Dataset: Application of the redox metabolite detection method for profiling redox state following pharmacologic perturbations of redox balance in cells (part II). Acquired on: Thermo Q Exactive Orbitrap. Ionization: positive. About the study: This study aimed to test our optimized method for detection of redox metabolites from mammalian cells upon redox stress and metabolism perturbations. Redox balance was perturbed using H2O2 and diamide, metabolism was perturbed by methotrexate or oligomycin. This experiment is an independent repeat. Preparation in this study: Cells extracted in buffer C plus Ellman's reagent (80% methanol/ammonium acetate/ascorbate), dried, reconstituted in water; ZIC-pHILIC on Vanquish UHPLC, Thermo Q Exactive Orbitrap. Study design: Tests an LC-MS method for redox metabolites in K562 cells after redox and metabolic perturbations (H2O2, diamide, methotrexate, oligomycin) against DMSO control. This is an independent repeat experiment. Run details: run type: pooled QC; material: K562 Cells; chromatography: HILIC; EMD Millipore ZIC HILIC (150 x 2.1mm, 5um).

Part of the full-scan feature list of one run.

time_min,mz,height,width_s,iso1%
8.29,531.051,1.0e5,9,-
8.29,634.743,7.9e4,9,-
8.29,353.120,7.5e4,28,-
8.29,538.163,5.2e4,28,-
8.33,254.069,6.9e5,17,-
8.33,229.957,6.9e5,15,-
8.33,90.055,5.1e5,15,-
8.33,262.128,3.5e5,13,-
8.33,211.947,3.5e5,15,-
8.33,120.011,3.5e5,15,-
8.33,641.008,3.1e5,13,-
8.33,70.777,2.9e5,13,-
8.33,70.776,1.8e5,13,-
8.33,344.993,1.8e5,17,-
8.33,976.969,1.8e5,15,-
8.33,165.995,1.6e5,13,-
8.33,332.075,1.6e5,13,-
8.33,322.997,1.5e5,13,-
8.33,325.007,1.4e5,13,-
8.33,256.092,1.3e5,13,-
8.33,183.964,1.3e5,11,-
8.33,978.965,1.3e5,11,-
8.33,301.978,1.1e5,13,-
8.33,139.975,1.1e5,13,-
8.33,79.750,9.6e4,13,-
8.33,203.183,9.5e4,37,-
8.33,259.113,9.0e4,9,-
8.33,101.107,8.7e4,41,-
8.33,125.071,8.5e4,11,-
8.33,131.118,7.9e4,30,-
8.33,260.095,5.5e4,11,-
8.36,272.999,8.4e5,15,-
8.36,318.989,4.9e5,15,-
8.36,106.086,3.0e5,19,-
8.36,260.160,2.4e5,11,-
8.36,319.030,1.8e5,13,-
8.36,189.087,1.4e5,19,-
8.36,330.128,1.2e5,13,-
8.36,391.127,1.2e5,19,-
8.36,428.123,1.1e5,13,-
8.36,178.122,8.0e4,35,-
8.36,231.953,6.9e4,11,-
8.36,198.128,6.8e4,9,-
8.40,174.087,1.1e6,13,-
8.40,680.965,1.1e6,17,23
8.40,282.117,9.8e5,13,18
8.40,339.263,7.3e5,67,-
8.40,284.196,6.0e5,65,15
8.40,264.107,4.6e5,13,-
8.40,552.075,2.9e5,17,-
8.40,227.102,2.7e5,28,-
8.40,235.092,2.4e5,13,-
8.40,245.112,2.3e5,24,-
8.40,129.066,2.2e5,11,-
8.40,298.096,1.7e5,45,-
8.40,161.096,1.7e5,82,-
8.40,210.089,1.6e5,15,-
8.40,626.739,1.3e5,17,-
8.40,244.190,1.3e5,67,-
8.40,391.217,1.1e5,9,-
8.40,526.042,1.1e5,13,-
8.40,303.118,9.7e4,9,-
8.40,266.087,8.9e4,9,-
8.40,257.149,8.4e4,9,-
8.40,308.121,8.3e4,11,-
8.43,322.106,9.2e5,13,12
8.43,228.144,8.9e5,11,-
8.43,241.129,5.1e5,19,-
8.43,702.947,3.2e5,21,-
8.43,474.255,3.0e5,13,-
8.43,192.086,2.8e5,15,-
8.43,147.076,2.3e5,24,-
8.43,252.143,2.1e5,15,-
8.43,236.112,1.8e5,17,-
8.43,221.042,1.6e5,19,-
8.43,397.978,1.5e5,17,-
8.43,732.551,1.2e5,17,-
8.43,521.013,1.1e5,17,-
8.43,215.223,9.8e4,9,-
8.43,105.074,9.8e4,9,-
8.47,253.102,1.0e6,15,-
8.47,233.063,7.9e5,15,-
8.47,255.118,7.2e5,13,-
8.47,230.027,7.0e5,52,-
8.47,286.139,6.8e5,19,-
8.47,349.099,3.3e5,15,-
8.47,111.044,3.2e5,11,-
8.47,200.113,3.1e5,11,-
8.47,383.399,3.0e5,15,-
8.47,382.000,2.5e5,19,-
8.47,256.138,2.4e5,11,-
8.47,202.034,1.9e5,11,-
8.47,342.991,1.7e5,17,-
8.47,260.171,1.5e5,11,-
8.47,294.054,1.4e5,65,-
8.47,366.058,9.5e4,11,-
8.50,178.071,1.1e6,13,-
8.50,146.081,1.1e6,15,-
8.50,129.054,9.5e5,11,-
8.50,191.102,9.1e5,13,-
8.50,362.968,7.8e5,19,-
8.50,147.029,7.6e5,9,-
8.50,194.084,7.0e5,19,-
8.50,219.097,7.0e5,13,-
8.50,238.092,6.7e5,9,-
8.50,144.029,6.6e5,15,-
8.50,147.065,6.1e5,11,-
8.50,231.097,5.5e5,19,-
8.50,351.157,5.4e5,13,-
8.50,337.160,5.0e5,13,-
8.50,563.110,4.7e5,15,-
8.50,299.134,4.4e5,13,-
8.50,210.097,3.9e5,11,-
8.50,286.149,3.8e5,11,-
8.50,191.066,3.6e5,15,-
8.50,159.051,3.5e5,9,-
8.50,215.016,3.3e5,11,-
8.50,226.180,3.1e5,56,-
8.50,230.113,3.0e5,17,-
8.50,167.034,3.0e5,9,-
8.50,228.107,3.0e5,11,-
8.50,228.195,2.7e5,78,-
8.50,128.034,2.7e5,9,-
8.50,414.005,2.6e5,9,-
8.50,233.026,2.4e5,11,-
8.50,164.091,2.4e5,21,-
8.50,346.124,2.3e5,13,-
8.50,294.117,2.1e5,13,-
8.50,313.175,2.1e5,17,-
8.50,181.033,2.0e5,9,-
8.50,248.112,1.8e5,9,-
8.50,234.185,1.7e5,19,-
8.50,128.070,1.6e5,13,-
8.50,265.102,1.6e5,15,-
8.50,160.060,1.6e5,13,-
8.50,384.950,1.3e5,9,-
8.50,382.121,1.2e5,9,-
8.50,152.983,1.2e5,9,-
8.50,147.162,1.2e5,15,-
8.50,193.133,9.8e4,11,-
8.50,787.601,9.8e4,9,-
8.54,444.056,9.3e5,13,-
8.54,285.046,9.1e5,13,-
8.54,179.040,9.0e5,13,-
8.54,499.056,7.6e5,11,-
8.54,148.060,7.5e5,15,-
8.54,109.028,6.8e5,9,-
8.54,719.056,6.4e5,13,-
8.54,287.043,6.3e5,13,-
8.54,111.007,5.7e5,11,-
8.54,497.059,5.4e5,13,-
8.54,501.053,5.2e5,13,-
8.54,257.066,4.5e5,11,-
8.54,223.081,3.9e5,9,-
8.54,212.086,3.5e5,9,-
8.54,360.139,3.2e5,11,-
8.54,707.074,3.1e5,11,-
8.54,81.033,2.8e5,9,-
8.54,99.044,2.8e5,11,-
8.54,181.037,2.7e5,11,-
8.54,203.065,2.7e5,11,-
8.54,157.013,2.6e5,11,-
8.54,503.050,2.6e5,11,-
8.54,289.040,2.3e5,9,-
8.54,224.093,2.2e5,9,-
8.54,495.062,2.0e5,11,-
8.54,126.055,1.7e5,13,-
8.58,177.043,1.0e6,11,-
8.58,230.095,1.0e6,15,-
8.58,342.043,9.5e5,11,-
8.58,219.026,8.9e5,9,-
8.58,202.068,8.7e5,11,-
8.58,448.050,7.5e5,11,-
8.58,283.049,6.7e5,13,-
8.58,391.052,5.9e5,11,-
8.58,317.181,4.9e5,11,-
8.58,393.049,4.7e5,11,-
8.58,275.134,4.3e5,15,-
8.58,198.088,3.9e5,9,-
8.58,264.053,3.8e5,11,-
8.58,442.058,3.8e5,13,-
8.58,513.125,3.2e5,13,-
8.58,395.046,3.1e5,11,-
8.58,414.177,2.9e5,9,-
8.58,120.060,2.9e5,9,-
8.58,213.094,2.5e5,13,-
8.58,328.113,2.4e5,9,-
8.58,344.040,2.4e5,11,-
8.58,389.055,2.2e5,9,-
8.58,173.055,1.9e5,15,-
8.58,208.081,1.2e5,15,-
8.61,332.094,8.8e5,9,-
8.61,292.102,8.4e5,11,-
8.61,84.044,5.9e5,11,-
8.61,386.145,5.0e5,13,-
8.61,193.094,3.3e5,11,-
8.61,332.146,3.3e5,9,-
8.61,329.217,3.0e5,11,-
8.61,430.229,2.7e5,19,-
8.61,304.045,2.5e5,11,-
